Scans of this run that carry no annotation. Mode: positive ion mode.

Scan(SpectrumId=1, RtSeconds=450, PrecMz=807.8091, x=np.array([184.865,186.097,186.968,228.965,254.966,380.238,396.912,410.986,415.926,467.306,493.325,496.325,525.347,547.022,554.377,583.398,587.551,634.421,685.436,699.972,725.052,764.867,783.047,793.290,793.546,796.544,796.802,797.047,797.301,804.550,807.802]), intensity=np.array([0.13,0.09,0.13,0.31,0.11,0.09,0.11,0.09,0.10,0.09,0.09,0.09,0.17,0.10,0.09,0.10,0.20,0.11,0.09,0.11,0.10,0.09,0.11,0.10,0.11,0.21,0.51,0.22,0.10,0.11,1.00]))

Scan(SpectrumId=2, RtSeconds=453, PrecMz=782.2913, x=np.array([117.054,184.862,186.973,228.961,266.877,268.982,377.233,380.243,409.257,415.931,416.272,438.288,447.290,473.978,474.309,493.320,496.324,525.346,554.373,583.397,583.889,612.406,612.908,615.573,641.433,641.938,670.457,699.430,699.973,728.513,762.715,770.920,779.944,780.123,780.333,782.290]), intensity=np.array([0.02,0.02,0.02,0.03,0.02,0.04,0.03,0.02,0.04,0.03,0.03,0.03,0.02,0.03,0.03,0.04,0.02,0.03,0.02,0.02,0.02,0.02,0.02,0.02,0.03,0.02,0.02,0.02,0.02,0.03,0.02,0.02,0.03,0.02,0.02,1.00]))

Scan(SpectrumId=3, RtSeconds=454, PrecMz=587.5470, x=np.array([90.937,104.954,128.919,184.861,185.863,186.970,209.923,284.799,310.294,519.255,520.259,585.450,587.547]), intensity=np.array([0.01,0.02,0.01,0.03,0.01,0.02,0.01,0.01,0.01,0.10,0.03,0.01,1.00]))

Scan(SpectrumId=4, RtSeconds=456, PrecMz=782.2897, x=np.array([104.955,116.108,186.098,186.973,228.960,396.916,416.266,435.286,438.280,473.971,496.829,505.331,524.336,525.348,525.844,532.022,532.359,551.700,552.035,554.370,583.895,612.925,670.447,670.959,699.482,700.481,728.485,729.012,737.505,757.514,764.926,778.531,780.127,780.324,780.426,782.291]), intensity=np.array([0.02,0.02,0.03,0.03,0.03,0.02,0.03,0.04,0.03,0.03,0.02,0.02,0.02,0.03,0.02,0.03,0.02,0.02,0.03,0.04,0.03,0.02,0.02,0.02,0.03,0.03,0.03,0.02,0.02,0.02,0.02,0.02,0.02,0.02,0.02,1.00]))

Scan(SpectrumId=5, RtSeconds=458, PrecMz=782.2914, x=np.array([116.107,184.864,186.099,268.981,273.165,351.214,380.233,434.947,438.281,447.287,454.956,473.970,474.307,493.322,493.655,512.664,513.006,524.335,526.351,551.363,554.364,571.037,583.893,612.418,641.941,670.453,671.467,728.495,729.003,757.514,769.921,778.717,779.302,782.292]), intensity=np.array([0.03,0.03,0.02,0.03,0.02,0.02,0.02,0.02,0.02,0.02,0.03,0.02,0.02,0.04,0.02,0.02,0.03,0.02,0.03,0.02,0.02,0.02,0.02,0.02,0.04,0.03,0.02,0.03,0.02,0.03,0.02,0.02,0.02,1.00]))

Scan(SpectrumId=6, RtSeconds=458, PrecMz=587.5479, x=np.array([104.955,176.039,184.865,186.972,209.922,226.854,254.967,266.879,268.977,366.806,519.257,520.258,522.259,585.533,587.548]), intensity=np.array([0.06,0.02,0.04,0.03,0.01,0.01,0.01,0.01,0.01,0.01,0.16,0.04,0.01,0.02,1.00]))

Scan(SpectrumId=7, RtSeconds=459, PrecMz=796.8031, x=np.array([115.039,186.967,228.966,268.985,313.187,435.274,438.280,467.298,473.975,474.311,493.322,493.652,496.328,512.674,513.005,525.342,583.406,612.921,641.443,647.364,670.465,699.976,757.521,782.041,782.291,782.545,782.796,783.041,783.295,793.036,793.304,793.553,793.809,794.052,794.546,796.802]), intensity=np.array([0.02,0.03,0.05,0.02,0.02,0.02,0.02,0.02,0.03,0.02,0.02,0.02,0.02,0.04,0.03,0.03,0.03,0.02,0.04,0.04,0.02,0.02,0.02,0.11,0.15,0.21,0.13,0.06,0.04,0.03,0.04,0.06,0.05,0.02,0.02,1.00]))

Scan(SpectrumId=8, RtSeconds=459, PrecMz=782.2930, x=np.array([104.955,157.072,172.952,186.971,214.948,268.978,397.257,409.260,415.930,435.277,438.281,447.284,454.960,467.303,467.795,473.977,474.310,493.322,512.664,525.860,532.355,551.372,554.369,612.417,612.923,615.580,641.437,647.363,648.375,670.462,699.478,728.495,757.521,758.022,782.292]), intensity=np.array([0.03,0.02,0.02,0.04,0.02,0.02,0.02,0.02,0.02,0.02,0.03,0.02,0.02,0.02,0.02,0.03,0.03,0.04,0.02,0.02,0.02,0.02,0.03,0.05,0.02,0.03,0.02,0.02,0.02,0.03,0.02,0.02,0.02,0.02,1.00]))

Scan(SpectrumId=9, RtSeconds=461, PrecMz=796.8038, x=np.array([268.984,415.929,429.277,435.281,438.282,467.305,473.975,493.321,493.672,495.314,512.668,554.366,583.403,629.372,647.367,648.374,670.466,699.485,719.494,738.506,757.521,758.026,782.036,782.293,782.545,782.798,783.044,783.299,793.050,793.305,793.544,793.797,793.931,794.058,794.532,796.803]), intensity=np.array([0.02,0.02,0.02,0.04,0.02,0.04,0.02,0.02,0.02,0.02,0.03,0.02,0.02,0.02,0.05,0.02,0.02,0.02,0.02,0.02,0.02,0.03,0.12,0.18,0.22,0.12,0.05,0.02,0.05,0.06,0.07,0.04,0.02,0.04,0.03,1.00]))

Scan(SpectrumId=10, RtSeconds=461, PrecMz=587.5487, x=np.array([104.955,128.921,172.952,176.042,184.865,185.861,186.970,254.965,266.875,284.805,519.260,520.265,521.266,585.535,587.549]), intensity=np.array([0.07,0.01,0.03,0.02,0.05,0.02,0.04,0.02,0.01,0.03,0.20,0.05,0.03,0.02,1.00]))

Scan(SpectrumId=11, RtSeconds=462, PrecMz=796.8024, x=np.array([104.955,186.966,240.948,268.981,351.216,380.234,409.265,435.279,438.280,454.293,467.305,505.332,525.342,554.378,583.392,612.415,641.438,647.367,648.361,670.467,670.954,699.475,729.002,782.046,782.295,782.541,782.791,783.038,783.296,783.544,793.046,793.291,793.549,793.799,794.053,796.802]), intensity=np.array([0.03,0.02,0.02,0.02,0.02,0.02,0.02,0.03,0.03,0.02,0.02,0.02,0.03,0.02,0.03,0.02,0.03,0.08,0.03,0.02,0.02,0.02,0.03,0.10,0.19,0.21,0.07,0.06,0.04,0.02,0.03,0.05,0.06,0.03,0.02,1.00]))

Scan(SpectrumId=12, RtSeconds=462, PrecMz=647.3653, x=np.array([104.956,155.989,176.037,184.862,186.968,228.964,268.973,644.479,647.365]), intensity=np.array([0.03,0.01,0.01,0.01,0.03,0.02,0.01,0.01,1.00]))

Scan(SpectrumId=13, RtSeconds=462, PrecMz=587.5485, x=np.array([104.954,172.953,176.038,184.864,186.970,254.966,343.209,519.258,520.260,521.267,585.507,587.548]), intensity=np.array([0.05,0.02,0.02,0.03,0.06,0.01,0.02,0.16,0.07,0.02,0.02,1.00]))

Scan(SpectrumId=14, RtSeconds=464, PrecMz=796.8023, x=np.array([99.045,117.055,214.948,268.982,331.196,409.255,416.261,435.280,438.284,454.965,467.314,473.978,493.325,496.323,525.355,551.370,554.378,554.879,629.382,647.365,648.370,670.449,699.470,729.000,757.519,782.040,782.291,782.541,782.796,783.048,793.035,793.298,793.545,793.803,794.309,796.802]), intensity=np.array([0.02,0.02,0.02,0.03,0.02,0.03,0.02,0.02,0.02,0.02,0.02,0.03,0.02,0.02,0.02,0.02,0.02,0.02,0.03,0.06,0.03,0.03,0.03,0.02,0.02,0.13,0.19,0.17,0.12,0.06,0.04,0.06,0.07,0.03,0.02,1.00]))

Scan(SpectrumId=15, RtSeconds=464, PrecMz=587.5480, x=np.array([104.954,162.022,172.953,176.040,184.865,185.862,186.970,254.966,354.960,499.360,519.258,520.257,585.532,587.548]), intensity=np.array([0.04,0.02,0.03,0.03,0.05,0.01,0.04,0.02,0.01,0.01,0.25,0.09,0.01,1.00]))

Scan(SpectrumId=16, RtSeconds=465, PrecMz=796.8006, x=np.array([186.099,186.971,254.960,389.244,409.262,410.254,435.276,438.276,467.302,473.973,493.324,493.660,496.325,512.669,525.342,554.371,583.891,641.936,647.366,648.367,670.968,728.494,758.521,782.035,782.292,782.539,782.790,783.041,783.281,783.551,793.053,793.296,793.544,793.800,794.054,796.799]), intensity=np.array([0.02,0.02,0.02,0.02,0.02,0.02,0.02,0.02,0.03,0.03,0.02,0.02,0.03,0.03,0.02,0.03,0.02,0.02,0.06,0.02,0.02,0.02,0.02,0.11,0.18,0.14,0.08,0.06,0.02,0.02,0.02,0.05,0.07,0.03,0.03,1.00]))

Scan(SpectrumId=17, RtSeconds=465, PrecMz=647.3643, x=np.array([104.955,172.957,184.865,186.970,228.960,266.874,268.982,302.845,418.987,519.259,608.419,609.426,645.470,645.555,647.364]), intensity=np.array([0.02,0.02,0.02,0.05,0.03,0.01,0.02,0.01,0.01,0.02,0.10,0.03,0.01,0.02,1.00]))

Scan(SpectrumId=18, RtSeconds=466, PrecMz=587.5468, x=np.array([104.954,148.895,156.965,166.978,172.952,175.004,176.040,186.971,254.965,268.984,519.258,520.258,521.258,585.526,587.545]), intensity=np.array([0.08,0.02,0.02,0.02,0.02,0.02,0.03,0.05,0.02,0.02,0.24,0.07,0.01,0.04,1.00]))

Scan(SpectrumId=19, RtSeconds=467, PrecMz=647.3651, x=np.array([104.955,172.955,176.043,184.865,186.970,228.961,266.878,268.982,362.995,608.419,609.420,644.531,645.558,647.363]), intensity=np.array([0.03,0.04,0.01,0.02,0.07,0.03,0.02,0.03,0.02,0.19,0.07,0.02,0.02,1.00]))

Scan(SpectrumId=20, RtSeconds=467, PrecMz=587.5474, x=np.array([64.932,104.955,160.990,172.952,176.042,177.043,184.864,186.970,254.963,519.257,520.260,521.268,585.529,587.546]), intensity=np.array([0.02,0.05,0.01,0.05,0.02,0.02,0.02,0.05,0.02,0.18,0.07,0.02,0.02,1.00]))

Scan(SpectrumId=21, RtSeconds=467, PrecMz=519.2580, x=np.array([104.955,172.954,184.863,186.969,196.969,437.185,517.313,517.362,519.257]), intensity=np.array([0.12,0.03,0.05,0.06,0.02,0.03,0.02,0.03,1.00]))

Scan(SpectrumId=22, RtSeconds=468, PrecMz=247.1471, x=np.array([83.019,107.024,124.053,125.055,148.055,165.088,166.982]), intensity=np.array([0.04,0.08,1.00,0.11,0.18,0.07,0.06]))

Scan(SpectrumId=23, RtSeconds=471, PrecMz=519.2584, x=np.array([90.937,104.955,166.982,172.952,176.039,184.865,186.971,196.967,254.964,343.210,359.209,437.207,519.258]), intensity=np.array([0.02,0.10,0.01,0.02,0.02,0.04,0.05,0.01,0.02,0.01,0.01,0.02,1.00]))

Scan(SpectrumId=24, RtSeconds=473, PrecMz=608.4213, x=np.array([104.956,148.897,166.981,176.042,184.864,186.970,196.971,228.963,230.915,235.968,266.874,268.984,605.401,606.544,608.421]), intensity=np.array([0.12,0.02,0.03,0.02,0.04,0.07,0.04,0.05,0.02,0.02,0.02,0.03,0.02,0.02,1.00]))

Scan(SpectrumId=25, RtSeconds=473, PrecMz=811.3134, x=np.array([184.862,186.098,186.973,228.964,254.964,435.276,454.968,467.301,473.978,525.849,583.397,590.063,758.035,782.045,782.545,782.788,793.813,796.553,796.803,796.990,797.055,797.300,797.562,797.805,798.060,807.558,807.809,808.055,808.312,808.558,808.635,808.816,809.069,809.446,809.757,811.312]), intensity=np.array([0.05,0.04,0.04,0.09,0.06,0.08,0.04,0.07,0.04,0.08,0.04,0.08,0.05,0.09,0.06,0.06,0.06,0.39,0.60,0.05,0.60,0.59,0.20,0.06,0.04,0.29,0.63,0.94,0.56,0.30,0.06,0.09,0.05,0.06,0.05,1.00]))

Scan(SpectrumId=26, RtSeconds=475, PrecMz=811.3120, x=np.array([99.041,104.955,172.953,228.961,254.966,268.983,351.212,454.966,455.297,467.307,532.019,670.458,753.523,773.747,782.041,782.293,782.537,782.797,793.293,793.558,795.545,796.549,796.797,797.052,797.305,797.558,797.810,807.555,807.810,808.058,808.310,808.561,808.810,808.932,809.448,811.314]), intensity=np.array([0.05,0.05,0.04,0.04,0.06,0.08,0.03,0.05,0.05,0.04,0.04,0.05,0.03,0.04,0.09,0.03,0.08,0.06,0.03,0.04,0.04,0.34,0.47,0.59,0.39,0.13,0.07,0.27,0.73,0.72,0.46,0.23,0.10,0.03,0.04,1.00]))

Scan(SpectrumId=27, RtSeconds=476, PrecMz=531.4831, x=np.array([64.933,104.955,176.039,184.863,186.970,214.944,531.483]), intensity=np.array([0.05,0.22,0.07,0.07,0.13,0.05,1.00]))

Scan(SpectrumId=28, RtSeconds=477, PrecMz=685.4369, x=np.array([186.970,519.257,520.253,685.437]), intensity=np.array([0.01,0.03,0.01,1.00]))

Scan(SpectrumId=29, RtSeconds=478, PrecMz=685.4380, x=np.array([186.971,519.257,520.266,685.438]), intensity=np.array([0.02,0.03,0.01,1.00]))

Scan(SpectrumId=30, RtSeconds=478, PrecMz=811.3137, x=np.array([176.039,186.969,254.962,268.981,409.256,416.269,454.968,590.403,670.459,670.965,735.714,782.291,782.541,782.795,783.296,793.563,794.543,796.552,796.799,797.053,797.303,797.474,797.554,797.813,807.557,807.807,807.914,808.058,808.315,808.560,808.804,809.065,809.447,809.564,809.745,811.312]), intensity=np.array([0.05,0.07,0.07,0.06,0.07,0.06,0.04,0.05,0.05,0.05,0.04,0.11,0.07,0.04,0.04,0.06,0.04,0.30,0.59,0.81,0.43,0.04,0.22,0.05,0.45,0.55,0.05,0.97,0.52,0.45,0.06,0.07,0.08,0.05,0.06,1.00]))

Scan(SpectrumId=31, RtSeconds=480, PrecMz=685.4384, x=np.array([104.956,186.970,268.982,519.258,520.259,685.438]), intensity=np.array([0.01,0.02,0.01,0.02,0.01,1.00]))

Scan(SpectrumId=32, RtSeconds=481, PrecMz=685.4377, x=np.array([104.957,186.970,254.966,268.982,519.261,520.261,685.438]), intensity=np.array([0.01,0.01,0.01,0.01,0.03,0.01,1.00]))

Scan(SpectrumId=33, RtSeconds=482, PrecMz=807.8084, x=np.array([104.957,186.969,228.964,240.946,268.981,377.231,380.240,438.281,449.952,454.959,473.971,474.314,496.316,531.690,545.362,670.462,728.504,758.035,782.042,782.279,782.540,783.062,783.536,783.883,787.800,793.291,793.543,796.542,796.802,797.059,797.306,804.307,804.795,807.805]), intensity=np.array([0.12,0.15,0.13,0.09,0.15,0.12,0.09,0.12,0.09,0.15,0.12,0.10,0.09,0.10,0.11,0.11,0.13,0.12,0.09,0.09,0.10,0.09,0.18,0.11,0.10,0.15,0.11,0.19,0.56,0.27,0.19,0.10,0.11,1.00]))

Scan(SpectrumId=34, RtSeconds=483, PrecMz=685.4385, x=np.array([104.955,186.970,254.963,268.984,519.260,520.266,685.438]), intensity=np.array([0.01,0.01,0.01,0.01,0.03,0.01,1.00]))

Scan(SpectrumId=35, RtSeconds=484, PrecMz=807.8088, x=np.array([104.955,117.060,228.962,240.943,254.962,409.258,415.931,435.279,454.962,467.303,474.311,495.325,513.008,513.331,525.350,532.019,554.372,583.391,629.085,729.014,737.499,753.307,758.021,773.719,782.315,782.547,782.796,783.532,784.541,796.559,796.803,796.971,797.049,797.304,805.584,807.806]), intensity=np.array([0.09,0.07,0.09,0.07,0.06,0.11,0.06,0.06,0.08,0.06,0.06,0.06,0.10,0.06,0.06,0.07,0.10,0.10,0.05,0.06,0.05,0.05,0.05,0.06,0.06,0.06,0.08,0.09,0.08,0.25,0.34,0.06,0.12,0.14,0.06,1.00]))

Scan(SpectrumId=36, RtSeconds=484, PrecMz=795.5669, x=np.array([186.969,254.966,268.985,438.280,455.297,467.305,473.968,474.310,496.324,512.672,525.346,551.704,554.369,612.425,641.431,641.936,670.456,670.966,699.981,728.491,729.003,782.038,782.292,782.541,782.786,783.047,783.294,792.333,793.051,793.299,793.553,793.802,794.048]), intensity=np.array([0.15,0.14,0.14,0.13,0.11,0.12,0.15,0.10,0.10,0.16,0.14,0.11,0.12,0.09,0.13,0.14,0.10,0.11,0.11,0.13,0.11,0.52,1.00,0.72,0.44,0.26,0.10,0.11,0.24,0.41,0.31,0.19,0.22]))

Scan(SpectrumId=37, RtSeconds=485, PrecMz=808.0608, x=np.array([117.055,172.951,186.100,186.969,228.964,233.156,268.974,380.239,455.289,473.312,473.979,493.319,496.324,532.354,554.368,570.053,583.390,612.909,613.410,641.432,670.453,670.960,728.498,750.520,774.538,782.526,783.295,793.555,796.551,796.794,797.053,797.300,804.135,808.059]), intensity=np.array([0.12,0.06,0.08,0.14,0.11,0.06,0.08,0.06,0.06,0.07,0.10,0.09,0.08,0.06,0.10,0.06,0.07,0.08,0.07,0.10,0.08,0.08,0.08,0.06,0.06,0.11,0.11,0.14,0.31,0.45,0.29,0.17,0.06,1.00]))

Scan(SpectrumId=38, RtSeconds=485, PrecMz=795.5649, x=np.array([268.980,380.238,409.257,409.760,415.934,416.262,437.276,438.278,447.284,454.967,467.304,473.975,493.326,493.671,496.327,496.824,512.670,525.345,532.020,532.358,583.386,641.439,728.505,757.525,765.112,782.041,782.287,782.541,782.797,783.041,783.295,783.540,793.046,793.300,793.553,793.794]), intensity=np.array([0.18,0.13,0.15,0.12,0.14,0.12,0.13,0.12,0.13,0.19,0.12,0.12,0.19,0.13,0.13,0.12,0.14,0.14,0.13,0.14,0.23,0.13,0.13,0.15,0.15,0.67,0.99,1.00,0.49,0.35,0.19,0.14,0.25,0.44,0.55,0.21]))

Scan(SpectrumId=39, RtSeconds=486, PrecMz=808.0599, x=np.array([176.046,186.970,228.965,240.952,268.979,409.763,416.272,435.287,438.281,467.299,473.979,525.347,583.892,612.420,612.914,641.436,648.108,670.449,670.960,685.435,699.478,699.977,721.473,728.503,729.013,764.991,796.552,796.803,797.059,797.302,797.546,808.061]), intensity=np.array([0.06,0.12,0.08,0.09,0.10,0.10,0.08,0.08,0.07,0.07,0.09,0.08,0.06,0.08,0.10,0.09,0.07,0.10,0.06,0.07,0.06,0.09,0.06,0.11,0.07,0.06,0.41,0.32,0.43,0.13,0.09,1.00]))

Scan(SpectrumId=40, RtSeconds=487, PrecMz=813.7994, x=np.array([186.969,228.961,254.964,268.979,415.931,454.958,525.353,532.347,729.005,782.030,782.296,782.536,782.796,783.041,783.867,787.040,793.309,794.058,796.552,796.803,797.053,797.303,797.553,797.808,798.048,810.133,810.560,810.811,811.062,811.313,811.445,811.563,811.744,811.812,811.902,812.064]), intensity=np.array([0.03,0.02,0.03,0.03,0.02,0.03,0.02,0.03,0.02,0.05,0.06,0.08,0.06,0.04,0.02,0.03,0.02,0.02,0.33,0.49,0.44,0.34,0.20,0.07,0.04,0.02,0.05,0.04,0.46,1.00,0.02,0.84,0.02,0.62,0.02,0.33]))

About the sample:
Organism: Paenibacillus
Acquired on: impact HD
Study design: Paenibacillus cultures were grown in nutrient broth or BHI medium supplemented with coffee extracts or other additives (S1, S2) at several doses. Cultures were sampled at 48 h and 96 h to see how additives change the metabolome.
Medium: Nutrient Broth
Treatment: coffee extract
Material: bacterial culture extract
Time: 96 h
Dataset: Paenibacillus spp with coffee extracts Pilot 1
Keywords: Paenibacillus, Coffee
MassIVE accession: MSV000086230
